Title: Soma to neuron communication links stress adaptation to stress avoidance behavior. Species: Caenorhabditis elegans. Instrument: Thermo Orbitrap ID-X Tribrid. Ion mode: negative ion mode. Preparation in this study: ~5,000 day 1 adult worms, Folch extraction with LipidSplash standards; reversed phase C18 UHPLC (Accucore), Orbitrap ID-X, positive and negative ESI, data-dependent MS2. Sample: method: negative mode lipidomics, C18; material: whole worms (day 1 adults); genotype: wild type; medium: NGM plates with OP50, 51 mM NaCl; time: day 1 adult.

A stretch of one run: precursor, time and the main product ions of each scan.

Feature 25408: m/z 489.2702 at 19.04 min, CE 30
59.0139 = 100.0; 87.0087 = 40.6; 273.1477 = 34.9; 410.1570 = 38.4; 420.9815 = 40.9

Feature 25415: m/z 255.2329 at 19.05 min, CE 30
173.0455 = 0.7; 255.2327 = 100.0

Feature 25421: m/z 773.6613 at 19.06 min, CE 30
106.9546 = 4.8; 152.9958 = 23.4; 303.2328 = 100.0; 303.2751 = 6.6; 304.2365 = 50.2; 305.2487 = 52.8; 306.2525 = 18.7; 372.1697 = 4.8; 439.2281 = 9.1; 610.9597 = 4.2; 633.9040 = 5.1; 712.6723 = 7.6; 713.6767 = 17.1

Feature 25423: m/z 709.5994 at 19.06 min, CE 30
78.9637 = 5.1; 223.2071 = 10.1; 241.2190 = 3.9; 249.2226 = 4.3; 250.2269 = 5.1; 364.3661 = 5.2; 379.3949 = 8.5; 380.3932 = 5.3; 397.3680 = 6.7; 406.4060 = 14.8; 407.4102 = 19.6; 422.3997 = 4.3; 423.4054 = 4.7; 424.4152 = 4.5; 425.3997 = 22.5; 468.4419 = 15.4; 480.4431 = 8.4; 617.6058 = 5.0; 619.6203 = 10.4; 648.6281 = 10.5; 649.6340 = 100.0; 650.6254 = 9.2

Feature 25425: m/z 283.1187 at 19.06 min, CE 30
201.0253 = 100.0

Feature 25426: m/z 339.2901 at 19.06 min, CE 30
59.0140 = 13.6; 124.1484 = 9.8; 232.2693 = 11.0; 306.7291 = 10.6; 339.2881 = 100.0

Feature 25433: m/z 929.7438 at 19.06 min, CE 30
183.7477 = 84.6; 231.2920 = 81.4; 247.6641 = 89.9; 441.7674 = 90.2; 879.6289 = 100.0

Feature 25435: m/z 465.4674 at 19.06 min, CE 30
59.0138 = 98.5; 61.9883 = 12.2; 95.9802 = 7.7; 323.0074 = 7.5; 405.2872 = 33.5; 406.2873 = 11.3; 434.0650 = 8.8; 465.4699 = 100.0

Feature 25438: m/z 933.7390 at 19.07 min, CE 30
120.3470 = 63.6; 283.2652 = 86.3; 436.5413 = 53.8; 665.1877 = 77.7; 859.7329 = 100.0

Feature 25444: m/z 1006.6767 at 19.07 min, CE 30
230.0807 = 22.0; 255.2348 = 35.2; 277.2175 = 100.0; 278.2220 = 60.4; 281.2494 = 67.0; 449.9229 = 21.3; 735.9099 = 23.6

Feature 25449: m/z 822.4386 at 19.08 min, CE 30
87.5032 = 91.6; 138.9477 = 86.3; 182.2375 = 81.8; 263.9259 = 82.0; 608.0745 = 100.0

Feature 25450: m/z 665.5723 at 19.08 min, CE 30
118.9641 = 41.2; 157.8997 = 40.3; 253.0436 = 38.1; 286.2758 = 69.1; 351.3717 = 43.3; 422.4016 = 100.0
